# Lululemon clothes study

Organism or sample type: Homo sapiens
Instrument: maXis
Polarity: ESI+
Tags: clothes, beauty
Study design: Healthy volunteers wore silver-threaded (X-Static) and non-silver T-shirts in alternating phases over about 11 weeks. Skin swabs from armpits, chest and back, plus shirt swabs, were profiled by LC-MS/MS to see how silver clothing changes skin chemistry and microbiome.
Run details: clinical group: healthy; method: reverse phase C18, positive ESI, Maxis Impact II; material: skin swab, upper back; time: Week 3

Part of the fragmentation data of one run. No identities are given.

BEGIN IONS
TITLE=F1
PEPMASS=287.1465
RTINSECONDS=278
113.059 100
114.062 27
240.229 22
285.290 13
225.151 9
151.060 9
106.047 8
268.987 8
285.324 7
198.106 7
153.042 7
241.236 7
139.112 6
149.138 6
END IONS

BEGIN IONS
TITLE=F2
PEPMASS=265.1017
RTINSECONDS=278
265.103 100
148.036 18
159.045 16
192.136 12
167.103 9
174.097 9
260.781 9
156.130 3
END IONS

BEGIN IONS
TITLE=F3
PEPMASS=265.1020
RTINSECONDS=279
265.101 100
249.156 19
249.190 13
131.997 13
97.067 12
193.159 11
213.222 11
95.080 10
229.196 9
248.848 8
256.072 2
END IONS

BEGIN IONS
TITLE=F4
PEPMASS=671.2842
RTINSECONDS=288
671.287 100
669.356 4
415.242 3
405.235 3
218.107 3
370.188 3
206.118 3
217.105 3
184.071 3
325.111 3
217.081 2
227.136 2
201.114 2
280.260 2
END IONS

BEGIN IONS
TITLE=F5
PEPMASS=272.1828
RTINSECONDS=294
227.129 100
255.161 72
101.056 26
209.188 24
256.159 24
180.145 23
228.131 23
109.104 21
169.021 21
189.117 21
249.093 21
128.985 20
255.250 20
158.927 19
END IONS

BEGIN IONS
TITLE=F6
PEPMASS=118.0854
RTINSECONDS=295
118.086 100
101.002 18
100.024 17
END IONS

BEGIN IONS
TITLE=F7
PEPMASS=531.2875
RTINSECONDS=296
277.140 100
331.106 15
123.119 14
515.306 13
221.096 12
289.151 11
484.194 11
272.888 11
516.299 11
135.081 10
217.140 10
277.173 10
193.109 10
109.123 10
END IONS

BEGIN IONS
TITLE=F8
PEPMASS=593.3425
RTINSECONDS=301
593.350 100
335.194 14
291.210 13
217.149 12
467.328 11
227.118 11
265.183 11
293.161 11
532.291 11
239.057 10
275.136 10
184.098 10
433.107 9
435.232 9
END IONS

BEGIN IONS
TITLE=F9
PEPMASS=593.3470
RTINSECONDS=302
593.353 100
227.130 15
591.346 11
549.355 11
591.320 10
123.044 8
279.159 7
338.284 7
309.133 7
365.193 7
571.742 7
247.067 7
289.141 7
444.164 7
END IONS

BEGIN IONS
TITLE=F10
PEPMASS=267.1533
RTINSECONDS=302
267.157 100
257.144 24
209.151 20
251.169 16
227.929 12
END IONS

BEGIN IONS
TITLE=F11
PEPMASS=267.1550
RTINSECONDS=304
267.155 100
227.229 26
220.185 23
249.216 23
127.072 22
220.040 22
231.127 19
251.202 19
265.105 19
115.963 18
157.057 17
196.135 15
223.129 15
239.177 14
END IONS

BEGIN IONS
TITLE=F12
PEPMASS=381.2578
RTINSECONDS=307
381.260 100
379.208 22
362.155 18
332.660 17
203.144 15
335.163 14
350.196 14
261.141 14
345.257 14
258.179 13
366.229 13
121.064 13
309.213 13
109.104 13
END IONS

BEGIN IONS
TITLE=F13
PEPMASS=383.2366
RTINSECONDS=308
383.239 100
381.260 35
231.139 9
155.104 9
167.039 9
157.097 9
143.084 8
312.253 8
327.684 7
381.292 7
250.097 7
363.174 7
185.137 7
280.237 7
END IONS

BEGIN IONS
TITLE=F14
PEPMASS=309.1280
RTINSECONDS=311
309.131 100
291.156 13
115.075 11
271.148 9
117.089 8
153.089 8
179.062 7
275.206 7
177.128 7
189.033 6
291.194 6
193.123 5
194.121 5
307.182 5
END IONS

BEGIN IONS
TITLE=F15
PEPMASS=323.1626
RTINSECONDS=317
323.166 100
321.207 38
176.084 31
282.137 29
151.075 26
304.170 26
137.095 24
216.146 24
260.180 24
259.173 23
305.140 23
321.256 23
250.261 21
265.137 20
END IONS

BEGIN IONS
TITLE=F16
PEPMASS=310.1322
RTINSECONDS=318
310.136 100
291.196 58
121.099 56
171.107 56
175.113 56
173.145 52
183.059 50
237.130 50
293.215 50
134.064 46
139.004 46
229.779 46
195.137 44
255.171 44
END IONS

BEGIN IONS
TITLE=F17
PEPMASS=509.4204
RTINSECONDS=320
266.209 100
267.214 37
265.113 24
161.116 22
507.311 21
369.161 19
214.055 19
488.150 19
479.146 18
175.071 16
109.104 15
265.192 15
474.323 15
251.099 15
END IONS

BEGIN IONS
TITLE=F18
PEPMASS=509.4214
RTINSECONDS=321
266.209 100
251.162 36
267.155 31
85.068 28
251.127 28
143.105 28
470.242 28
133.063 25
139.075 25
265.144 25
305.122 24
137.051 24
300.185 23
267.206 22
END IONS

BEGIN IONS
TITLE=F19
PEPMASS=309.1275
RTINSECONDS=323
115.038 100
292.200 89
207.174 87
267.012 79
179.061 66
291.163 66
93.071 61
249.187 58
274.176 53
255.158 47
293.202 45
285.018 26
END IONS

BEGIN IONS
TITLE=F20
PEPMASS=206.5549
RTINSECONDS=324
105.034 100
195.051 36
179.000 32
197.014 26
204.064 25
196.045 20
203.916 20
204.226 17
79.081 17
132.971 15
197.999 13
160.987 12
203.845 11
END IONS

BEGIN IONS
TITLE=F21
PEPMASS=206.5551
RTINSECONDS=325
105.034 100
197.014 32
204.056 25
154.967 21
195.046 18
100.990 13
160.995 13
178.997 12
105.080 10
END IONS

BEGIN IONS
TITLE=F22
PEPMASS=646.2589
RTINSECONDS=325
149.060 100
337.104 69
315.124 58
316.126 28
150.063 22
332.148 13
105.034 6
317.127 5
333.205 4
199.074 4
221.120 4
329.180 4
338.103 4
528.938 4
END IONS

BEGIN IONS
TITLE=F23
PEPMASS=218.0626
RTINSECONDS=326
105.032 100
215.024 52
197.012 51
179.003 31
160.992 20
161.992 19
113.056 18
160.998 18
204.056 18
195.051 17
198.013 16
106.036 16
199.133 14
135.081 12
END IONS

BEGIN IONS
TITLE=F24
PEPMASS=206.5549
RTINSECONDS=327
105.035 100
195.038 40
110.107 35
189.055 31
198.014 30
197.009 25
161.997 19
END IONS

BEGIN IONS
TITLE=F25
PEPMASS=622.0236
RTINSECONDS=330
622.028 100
364.200 36
370.118 34
562.253 32
149.060 31
365.139 30
231.173 28
285.095 28
535.323 28
540.022 28
588.394 27
289.144 26
417.232 26
477.978 26
END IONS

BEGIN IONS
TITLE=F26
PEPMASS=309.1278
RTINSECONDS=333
309.131 100
231.058 9
200.051 9
149.058 8
169.063 6
273.191 6
307.224 6
99.067 6
179.144 6
249.147 6
307.194 6
231.140 5
293.182 5
273.883 4
END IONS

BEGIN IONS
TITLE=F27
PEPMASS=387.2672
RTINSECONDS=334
387.268 100
159.128 25
369.268 23
369.296 22
298.229 22
244.168 19
265.144 19
136.083 18
259.202 18
291.218 17
385.282 17
312.190 16
173.116 15
197.093 15
END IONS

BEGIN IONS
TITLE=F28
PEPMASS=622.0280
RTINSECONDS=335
622.031 100
221.120 21
250.910 21
287.957 21
351.121 21
353.245 21
251.122 21
235.080 19
250.185 19
293.898 19
366.271 18
269.939 18
290.141 18
299.190 18
END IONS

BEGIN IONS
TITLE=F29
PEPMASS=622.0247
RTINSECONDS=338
622.019 100
619.381 36
468.910 20
331.948 19
527.195 19
325.237 17
506.720 17
211.048 16
307.200 16
245.164 16
468.263 16
227.923 15
280.167 14
311.167 14
END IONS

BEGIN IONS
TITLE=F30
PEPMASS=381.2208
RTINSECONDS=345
381.221 100
341.195 22
365.174 21
295.091 18
283.279 17
357.125 17
237.109 16
179.043 15
273.247 15
303.213 15
253.139 14
223.165 13
341.136 13
247.164 11
END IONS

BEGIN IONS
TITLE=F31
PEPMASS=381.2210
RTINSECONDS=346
381.224 100
239.060 25
181.117 23
201.128 22
365.201 22
151.041 20
379.246 20
233.148 19
269.105 17
328.980 17
284.225 16
365.163 16
259.189 16
183.100 13
END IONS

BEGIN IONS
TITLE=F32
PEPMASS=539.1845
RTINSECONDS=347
539.189 100
537.326 20
521.325 16
92.057 15
498.998 15
487.336 15
511.302 14
140.072 14
256.135 14
189.131 13
264.130 13
311.107 13
153.054 13
221.152 13
END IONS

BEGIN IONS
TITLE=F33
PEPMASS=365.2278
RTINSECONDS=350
365.230 100
307.252 31
222.193 30
283.223 30
207.143 29
363.281 28
347.180 27
363.242 27
149.135 24
167.116 24
314.227 24
331.147 21
175.145 20
199.024 18
END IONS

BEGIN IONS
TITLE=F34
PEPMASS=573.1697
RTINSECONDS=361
573.174 100
241.072 9
571.337 9
149.063 8
261.116 8
225.148 8
233.078 8
144.103 7
309.203 7
305.157 7
321.213 7
417.290 7
451.264 7
203.124 7
END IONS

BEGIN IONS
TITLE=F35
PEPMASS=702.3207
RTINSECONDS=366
163.076 100
365.135 86
343.152 45
164.078 35
360.184 19
312.189 7
343.268 7
365.059 7
345.156 7
297.205 6
315.113 6
105.035 6
331.215 6
367.143 6
END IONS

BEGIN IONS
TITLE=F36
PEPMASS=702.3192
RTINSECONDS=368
365.135 100
163.075 90
343.155 25
365.101 21
164.080 20
344.157 17
459.163 14
281.158 13
342.189 12
637.452 12
277.132 12
354.195 12
365.041 12
347.184 11
END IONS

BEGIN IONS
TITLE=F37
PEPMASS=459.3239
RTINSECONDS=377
459.331 100
178.114 29
235.013 28
218.151 27
165.101 26
177.108 26
83.011 24
239.128 23
304.153 23
438.191 22
244.081 21
288.167 21
387.161 20
111.079 19
END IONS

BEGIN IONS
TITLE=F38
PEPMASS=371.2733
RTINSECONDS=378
371.274 100
357.734 18
133.098 18
95.087 17
369.442 16
257.073 15
353.210 15
292.149 14
123.117 14
335.251 14
336.192 14
357.060 13
369.249 13
117.055 13
END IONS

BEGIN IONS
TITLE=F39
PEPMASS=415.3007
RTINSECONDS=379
415.300 100
302.142 30
235.089 28
269.108 24
343.177 24
319.224 22
319.288 22
336.312 22
353.228 21
353.348 19
259.188 18
340.154 18
383.973 18
377.237 16
END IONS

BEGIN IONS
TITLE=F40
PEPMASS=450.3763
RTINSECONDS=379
145.122 100
433.346 50
85.101 31
289.239 31
149.097 24
217.172 22
165.073 20
355.076 20
290.239 19
434.355 18
370.257 17
195.126 16
223.123 16
121.068 16
END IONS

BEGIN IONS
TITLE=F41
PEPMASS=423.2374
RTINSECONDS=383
198.989 100
180.981 64
101.027 26
333.178 25
421.271 25
134.919 24
363.235 22
326.139 21
405.294 21
404.148 20
407.333 20
143.065 19
219.022 19
93.073 18
END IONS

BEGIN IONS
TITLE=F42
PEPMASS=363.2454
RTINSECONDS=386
232.073 100
335.688 94
327.194 88
249.106 84
335.207 81
128.040 78
301.215 72
361.254 66
223.141 59
305.081 56
251.077 25
END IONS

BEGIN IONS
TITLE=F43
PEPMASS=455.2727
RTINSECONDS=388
455.276 100
453.296 18
209.194 17
177.113 15
289.154 15
357.034 15
203.007 14
87.041 14
385.188 14
283.165 13
203.141 12
137.083 12
440.248 12
381.281 11
END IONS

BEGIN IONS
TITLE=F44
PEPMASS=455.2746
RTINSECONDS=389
455.277 100
453.277 15
282.167 12
315.195 12
133.086 11
452.316 10
117.091 10
209.035 10
270.986 10
439.421 10
245.195 9
149.096 8
217.040 7
301.277 7
END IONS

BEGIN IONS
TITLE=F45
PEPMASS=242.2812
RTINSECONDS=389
242.287 100
241.113 24
241.170 16
END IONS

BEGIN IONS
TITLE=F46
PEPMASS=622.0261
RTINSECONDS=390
619.441 100
622.035 67
619.332 45
117.098 36
620.443 31
425.211 24
373.961 24
253.211 22
267.972 21
191.042 21
227.929 21
470.329 20
481.328 20
254.986 19
END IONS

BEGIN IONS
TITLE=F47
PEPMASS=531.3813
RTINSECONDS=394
531.387 100
529.350 63
491.152 27
133.084 25
488.334 22
201.139 20
451.332 20
475.157 19
505.493 18
267.152 17
316.313 17
528.352 17
174.055 17
147.854 16
END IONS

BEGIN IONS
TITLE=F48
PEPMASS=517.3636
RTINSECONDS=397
494.321 100
239.143 74
515.442 72
85.103 70
329.207 70
515.391 70
487.324 67
514.421 67
498.176 65
162.938 63
474.346 58
257.227 56
343.210 56
415.758 56
END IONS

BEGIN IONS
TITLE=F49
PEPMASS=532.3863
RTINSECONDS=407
532.391 100
161.093 21
529.330 19
133.072 18
495.219 18
518.999 17
399.322 16
460.904 16
283.238 15
530.380 15
334.168 14
177.110 14
459.285 14
271.074 13
END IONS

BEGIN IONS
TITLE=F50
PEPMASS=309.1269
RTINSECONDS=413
285.035 100
257.869 85
215.149 79
250.144 79
240.114 73
276.884 73
273.873 70
242.106 67
270.273 64
289.067 61
293.253 39
272.879 30
216.276 18
END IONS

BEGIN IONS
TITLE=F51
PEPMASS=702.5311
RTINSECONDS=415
702.539 100
685.514 27
133.084 25
265.157 25
89.058 19
620.466 19
177.111 19
447.279 19
657.584 19
265.027 17
216.879 16
184.070 16
327.201 16
139.080 15
END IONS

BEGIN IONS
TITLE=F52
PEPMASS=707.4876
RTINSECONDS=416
707.491 100
178.114 20
184.073 18
368.267 16
689.832 16
427.345 16
545.318 16
459.351 15
181.020 14
703.551 14
705.502 14
200.950 13
245.158 12
321.170 12
END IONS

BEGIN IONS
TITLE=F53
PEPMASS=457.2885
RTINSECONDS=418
457.293 100
439.200 28
414.301 23
232.073 22
231.143 21
433.161 20
229.073 19
83.020 18
454.472 18
376.220 17
116.958 16
421.025 15
265.248 14
277.046 14
END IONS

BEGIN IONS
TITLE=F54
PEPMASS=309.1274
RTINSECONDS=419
309.132 100
276.870 22
268.772 21
264.885 17
259.859 17
303.108 14
END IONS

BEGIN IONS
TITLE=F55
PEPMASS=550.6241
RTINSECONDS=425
550.627 100
548.351 22
548.850 17
117.085 16
222.145 15
507.980 13
298.341 12
548.610 12
292.755 11
193.965 10
342.244 9
413.195 9
530.436 9
330.961 9
END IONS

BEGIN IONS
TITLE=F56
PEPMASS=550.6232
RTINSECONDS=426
550.629 100
548.351 45
298.351 18
243.956 17
139.033 15
548.820 13
548.860 12
296.330 11
522.672 11
299.334 10
528.003 9
168.137 8
316.986 8
419.326 8
END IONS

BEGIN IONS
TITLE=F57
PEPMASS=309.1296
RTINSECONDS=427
309.131 100
307.265 20
195.104 17
138.135 9
END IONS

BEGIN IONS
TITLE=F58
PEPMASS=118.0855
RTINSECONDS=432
118.086 100
118.336 5
END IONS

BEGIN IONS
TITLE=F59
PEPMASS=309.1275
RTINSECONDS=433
258.875 100
291.163 78
276.880 61
105.071 58
END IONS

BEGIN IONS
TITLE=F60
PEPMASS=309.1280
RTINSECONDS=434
309.129 100
151.146 22
219.872 19
226.072 17
184.088 15
307.189 10
267.849 8
END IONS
